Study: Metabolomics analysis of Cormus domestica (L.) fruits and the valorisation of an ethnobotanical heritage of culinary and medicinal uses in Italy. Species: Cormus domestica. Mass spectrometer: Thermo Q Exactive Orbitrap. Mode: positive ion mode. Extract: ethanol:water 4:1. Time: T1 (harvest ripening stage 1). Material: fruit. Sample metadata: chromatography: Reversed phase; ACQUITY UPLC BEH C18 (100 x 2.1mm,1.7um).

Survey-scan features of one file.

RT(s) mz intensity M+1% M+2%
368 248.1490 1.9e6 - -
368 381.7260 1.3e6 - -
368 401.2143 1.2e6 - -
368 384.2040 1.1e6 31 -
368 143.0335 1.1e6 - -
368 253.1044 9.8e6 11 -
368 235.1302 7.9e6 13 -
368 230.1748 1.9e6 - -
368 276.1803 2.8e6 14 -
368 369.1880 1.3e6 19 -
369 357.1879 1.4e6 17 -
369 197.0780 1.2e6 - -
369 385.1829 1.0e6 - -
370 173.9846 2.1e6 - -
370 205.0680 4.9e6 7 -
370 325.1618 2.8e6 19 -
371 129.0908 2.7e6 8 -
371 162.9913 1.7e6 - -
371 173.9846 2.2e6 - -
371 387.1985 1.3e6 19 -
371 297.1671 1.1e6 - -
372 258.2061 3.9e6 14 -
372 267.1200 2.5e6 13 -
372 167.1065 2.2e6 11 -
372 173.0779 1.0e6 - -
372 195.1377 5.7e6 13 -
372 213.1483 3.6e6 13 -
372 230.1748 3.1e6 12 -
372 143.0336 1.2e6 - -
373 311.1462 6.9e6 14 -
373 252.1802 1.1e6 - -
373 334.2220 9.9e5 - -
373 257.1356 7.0e6 12 -
373 323.1462 3.3e6 15 -
373 195.0986 1.7e6 - -
373 211.0937 7.4e6 9 -
373 217.1432 2.2e6 12 -
373 269.1357 1.2e6 - -
373 145.0857 1.0e6 - -
374 191.1428 2.3e6 16 -
374 203.1275 1.2e6 - -
374 463.3249 7.9e6 27 -
374 134.9963 5.7e6 - -
374 441.3431 3.1e6 26 -
374 253.1406 3.1e6 14 -
374 403.7393 1.4e6 39 -
374 401.2142 1.3e6 20 -
374 406.2170 1.3e6 37 -
375 287.1463 5.3e6 13 -
375 229.1406 2.2e6 - -
375 277.1408 1.1e6 - -
375 90.9765 1.0e6 - -
376 169.0857 3.4e6 9 -
376 395.2038 1.2e6 25 -
376 249.1095 3.4e6 13 -
376 227.1276 1.9e6 - -
376 337.1618 1.7e6 18 -
376 350.2170 1.2e6 - -
376 153.1272 8.9e6 11 -
376 417.1727 3.3e6 - -
376 251.1250 3.1e6 15 -
376 378.2361 2.1e6 - -
376 135.1166 1.7e6 - -
376 293.1357 1.7e6 13 -
376 487.2145 1.3e6 26 -
376 249.1458 1.2e6 - -
377 279.1565 1.5e6 - -
377 473.3394 3.8e6 54 -
377 233.1145 1.2e6 - -
377 171.1377 1.1e6 - -
377 407.7919 2.8e6 41 -
377 395.1908 1.7e6 27 -
377 209.1144 1.1e6 - -
377 143.0336 1.1e6 - -
378 77.9412 2.1e6 - -
378 377.1802 1.2e6 - -
378 396.8010 6.9e6 46 -
379 362.7427 1.0e7 27 -
379 367.2186 8.2e6 40 -
379 75.4988 3.4e6 - -
379 698.4851 2.8e6 89 -
379 78.0542 2.0e6 - -
379 393.2259 1.6e6 - -
379 366.7136 1.5e6 - -
379 78.0528 1.3e6 - -
379 769.4801 1.1e6 54 -
379 763.4630 1.1e6 - -
379 696.5376 7.2e6 46 9
379 77.9427 5.4e6 - -
379 372.2139 5.3e6 59 -
379 75.5002 5.0e6 - -
379 77.9415 4.2e6 - -
379 368.2189 4.2e6 39 -
379 724.5690 3.8e6 44 11
379 306.2424 3.7e6 22 -
379 75.4992 3.6e6 - -
379 373.2135 3.5e6 44 -
379 717.4666 3.1e6 48 -
379 85.0636 2.4e6 - -
379 75.6117 1.8e6 - -
379 369.2166 1.3e6 68 -
379 382.7284 1.2e6 - -
379 375.2411 1.1e6 52 -
379 159.1166 3.2e6 - -
379 114.0912 2.5e6 - -
379 370.7164 2.4e6 - -
379 352.2390 1.2e6 48 -
379 331.2542 1.2e6 - -
379 75.6104 1.2e6 - -
379 342.2455 1.1e6 - -
380 235.0938 4.3e6 12 -
380 213.1119 3.8e6 12 -
380 230.1384 2.2e6 12 -
380 167.1037 2.8e6 - -
380 217.1196 1.7e6 - -
380 396.2348 1.5e6 - -
380 143.0336 1.1e6 - -
380 115.0387 1.0e6 - -
381 177.1271 2.6e6 18 -
381 425.7521 1.5e6 47 -
381 428.2299 9.9e5 50 -
382 325.2271 4.5e6 24 -
382 311.1462 4.3e6 15 -
382 332.2581 1.5e6 24 -
382 195.0986 1.2e6 - -
382 417.1727 1.1e6 - -
382 441.1726 6.9e6 20 -
382 281.1720 2.7e6 14 -
382 253.1410 1.9e6 12 -
382 401.1799 1.1e6 - -
382 318.2272 1.0e6 - -
383 153.1271 3.9e6 11 -
383 436.2172 3.9e6 21 -
383 211.1329 1.7e6 - -
383 383.1685 1.1e6 20 -
383 295.1514 8.5e6 14 -
383 173.9847 2.4e6 - -
383 233.1144 1.7e6 - -
384 337.1617 1.4e6 18 -
384 493.1333 1.3e6 21 -
384 515.1153 1.1e6 24 -
385 325.1618 1.7e6 - -
385 269.1357 1.5e6 - -
385 209.0779 1.8e6 - -
385 115.0388 1.0e6 - -
386 209.1144 4.0e6 11 -
386 433.2038 2.5e6 22 -
386 281.1356 2.3e6 13 -
386 487.2143 2.1e6 24 -
386 213.1455 1.3e6 - -
386 207.0987 1.1e6 - -
386 244.2268 1.0e6 - -
386 369.1879 2.0e6 19 -
386 397.1828 1.2e6 - -
386 428.2484 1.0e6 - -
386 173.9846 2.5e6 - -
386 329.2430 1.2e6 - -
386 265.1407 1.1e6 - -
387 450.2431 1.1e6 42 -
387 143.0336 1.0e6 - -
387 205.0680 5.2e6 - -
387 293.1357 4.0e6 16 -
387 323.1462 3.2e6 19 -
387 339.1411 2.6e6 18 -
387 265.0228 1.3e6 - -
388 211.0937 2.4e6 - -
388 453.1726 2.1e6 24 -
388 249.1457 1.1e6 - -
388 283.1537 1.1e6 - -
388 181.1221 2.5e6 14 -
388 233.1171 1.2e6 - -
388 287.1018 1.2e6 - -
389 609.2301 2.0e6 35 -
389 355.1724 1.6e6 17 -
389 215.1277 1.0e6 - -
389 518.8904 7.1e6 64 -
389 529.8814 6.1e6 63 -
389 227.1275 4.8e6 14 -
389 249.1095 3.0e6 12 -
389 540.8723 2.2e6 64 -
389 441.1727 2.1e6 23 -
389 297.1672 1.5e6 16 -
389 385.1829 1.3e6 - -
389 346.2628 1.2e6 60 -
389 239.1612 1.0e6 - -
389 367.1723 1.0e6 - -
389 377.1803 4.3e6 20 -
389 231.0498 1.6e6 - -
389 433.1368 1.5e6 21 -
389 387.1985 1.0e6 - -
390 395.1909 8.4e6 20 3
390 412.2173 4.2e6 18 -
390 359.1697 2.4e6 19 -
390 281.1721 1.9e6 18 -
390 436.2172 1.3e6 - -
390 453.3431 6.8e6 58 -
390 464.3341 5.3e6 57 -
390 153.1272 3.4e6 12 -
390 353.1931 1.1e6 - -
391 327.1411 2.2e6 14 -
392 173.9846 2.4e6 - -
392 173.0780 1.1e6 - -
392 129.0520 4.8e6 - -
393 267.1200 1.1e6 - -
393 472.2562 1.0e6 45 -
393 173.9847 2.4e6 - -
393 159.0802 1.6e6 - -
393 401.2142 1.1e6 - -
394 346.2220 1.0e6 - -
394 318.1909 1.5e6 - -
394 302.1960 1.2e6 - -
394 323.1462 7.1e6 16 -
394 307.1513 2.9e6 18 -
394 381.1879 1.6e6 - -
395 241.2033 7.6e6 28 -
395 295.1513 5.4e6 16 -
395 90.9765 1.3e6 - -
395 355.1724 1.2e6 - -
395 576.4089 2.7e6 29 -
395 213.1455 2.4e6 - -
395 215.1125 1.8e6 - -
395 278.0809 1.1e6 - -
395 277.7172 9.9e5 - -
395 255.0565 9.9e6 7 58
395 263.1163 8.0e6 11 -
395 247.0624 5.1e6 11 22
395 239.1764 3.5e6 27 -
395 254.0570 3.2e6 - -
395 247.1387 2.9e6 14 23
395 401.1872 2.5e6 - -
395 147.1377 2.4e6 - -
395 393.1928 2.0e6 - -
395 293.2684 1.9e6 - -
395 83.0853 1.4e6 - -
395 403.1829 1.3e6 33 68
395 256.0547 1.2e6 - -
395 259.0523 3.8e6 11 -
395 361.2430 2.9e6 20 -
396 249.1007 3.5e6 11 -
396 388.2994 1.2e6 - -
396 143.0336 1.1e6 - -
396 419.7857 4.2e6 26 -
396 427.2575 2.6e6 - -
396 811.5692 2.1e6 106 -
396 90.6173 1.3e6 - -
397 423.7603 9.1e6 46 -
397 809.6219 4.8e6 53 13
397 429.7555 4.2e6 51 -
397 424.7614 4.2e6 45 -
397 99.1991 3.1e6 - -
397 90.5059 3.0e6 - -
397 90.5076 2.8e6 - -
397 88.0635 2.4e6 - -
397 88.0652 2.3e6 - -
397 830.5504 2.0e6 47 -
397 430.3215 1.5e6 61 -
397 431.7828 1.3e6 37 -
397 99.3244 1.2e6 - -
397 88.1767 1.1e6 - -
397 88.1750 1.0e6 - -
397 428.7563 7.1e6 51 -
397 419.3292 1.9e6 61 -
397 135.1166 1.9e6 - -
397 423.2575 1.5e6 - -
397 90.6191 1.5e6 - -
397 439.2689 1.4e6 - -
397 426.7710 1.0e6 - -
397 419.1897 1.6e6 - -
397 360.2885 1.2e6 32 -
398 837.6521 1.8e6 - -
398 423.2624 1.1e6 - -
398 383.9569 1.7e6 70 -
399 575.4322 4.2e6 63 -
399 452.7760 2.3e6 41 -
399 449.7674 1.7e6 59 -
399 299.1098 2.9e6 14 -
399 231.1352 1.9e6 15 -
399 191.1427 1.6e6 - -
399 209.1533 3.8e6 14 -
399 353.1450 2.0e6 26 -
400 509.8850 3.8e6 62 -
400 301.1623 2.7e6 15 -
400 340.2591 1.0e6 - -
400 520.8758 3.3e6 65 -
400 355.1722 1.4e6 - -
400 197.1141 1.2e6 - -
400 327.1775 1.1e6 - -
400 211.0935 1.0e6 - -
400 165.0909 1.0e6 - -
401 173.9846 2.5e6 - -
401 269.1355 2.0e6 14 -
401 185.1533 2.3e6 - -
401 213.1483 1.5e6 - -
401 263.1251 1.2e6 - -
401 207.1352 5.5e6 12 -
401 253.1406 3.6e6 - -
401 167.1427 2.1e6 12 -
401 237.1093 1.4e6 - -
401 173.0780 1.1e6 - -
403 367.1723 1.2e6 - -
403 293.1356 3.9e6 15 -
404 373.1465 9.8e6 15 3
404 127.0388 8.6e6 - -
404 368.1911 6.8e6 12 -
404 323.1462 3.5e6 18 -
404 231.0497 3.4e6 11 -
404 339.1411 1.8e6 16 -
404 325.1618 1.6e6 17 -
405 331.2087 2.0e6 - -
405 381.1878 1.8e6 22 -
405 321.1669 1.0e6 - -
405 327.1411 6.8e6 16 -
405 279.1564 3.0e6 13 -
405 351.1774 1.1e6 - -
406 311.1462 2.7e6 16 -
407 631.9743 1.3e6 79 -
407 129.0520 4.7e6 - -
407 167.1428 3.6e6 12 -
407 337.1617 1.2e6 - -
407 421.6518 1.1e6 80 -
407 385.1828 1.1e6 - -
407 185.1533 3.3e6 12 -
407 309.1670 1.1e6 - -
408 277.1408 4.8e6 16 -
408 173.9846 2.8e6 - -
408 239.1612 2.5e6 14 -
408 313.1618 1.1e6 - -
409 367.1359 3.2e6 17 -
409 577.4180 2.2e6 66 -
409 566.4269 2.1e6 67 -
409 377.9537 1.3e6 76 -
409 392.6083 1.2e6 56 -
409 195.0988 3.7e6 - -
409 155.1064 3.2e6 10 -
409 158.1537 3.1e6 9 -
409 453.2090 2.4e6 24 -
409 137.0959 1.6e6 - -
409 255.1588 1.5e6 - -
410 295.1514 7.1e6 14 -
410 334.2590 1.6e6 44 -
410 320.2581 1.6e6 21 -
411 922.7051 1.4e6 72 -
411 113.3345 1.4e6 - -
411 484.2997 7.4e6 55 -
411 480.3023 5.4e6 47 -
411 485.2989 4.1e6 69 -
411 481.3032 2.7e6 48 -
411 506.3104 2.1e6 58 -
411 509.3189 2.1e6 60 -
411 332.2580 2.0e6 25 -
411 486.8631 2.0e6 53 -
411 103.0704 1.5e6 - -
411 483.7988 1.4e6 - -
411 103.0726 1.3e6 - -
411 479.8011 1.2e6 - -
411 236.1673 1.1e6 - -
411 475.8712 1.7e6 19 -
411 950.7362 1.1e6 53 -
411 241.1432 1.0e6 - -
413 315.1776 1.1e6 - -
413 327.1411 2.3e6 19 -
414 221.1144 1.1e6 - -
414 153.1271 2.2e6 - -
414 193.1194 2.2e6 12 -
414 335.1824 1.0e6 - -
415 223.1689 1.2e6 - -
415 263.1615 1.9e6 15 -
416 135.9816 1.2e6 - -
416 633.9601 1.2e6 59 -
416 415.6484 1.4e6 70 -
416 157.1221 1.2e6 - -
416 430.3030 1.2e6 76 -
416 622.9692 1.0e6 66 -
417 171.1377 1.3e6 - -
417 225.1093 4.7e6 - -
417 173.9847 2.7e6 - -
417 181.1222 2.2e6 13 -
417 313.1618 2.2e6 15 -
417 239.1614 1.6e6 - -
417 203.1038 1.2e6 - -
417 129.0520 4.7e6 6 -
417 241.1770 2.7e6 12 -
417 277.1408 2.5e6 14 -
418 385.1829 1.9e6 21 -
418 237.1482 1.3e6 - -
419 325.1619 1.5e6 15 -
419 311.1462 7.4e6 15 -
419 309.1670 2.1e6 16 -
419 297.1671 2.0e6 14 -
419 173.9847 2.7e6 - -
419 369.1880 2.2e6 - -
419 334.2220 1.1e6 - -
419 337.1618 1.1e6 - -
420 253.1407 1.8e6 11 -
420 453.2090 4.0e6 23 -
420 279.1565 3.2e6 15 -
420 265.1771 1.7e6 19 -
421 427.2299 1.2e6 24 -
421 169.1223 1.1e6 - -
422 1040.7450 3.4e6 60 19
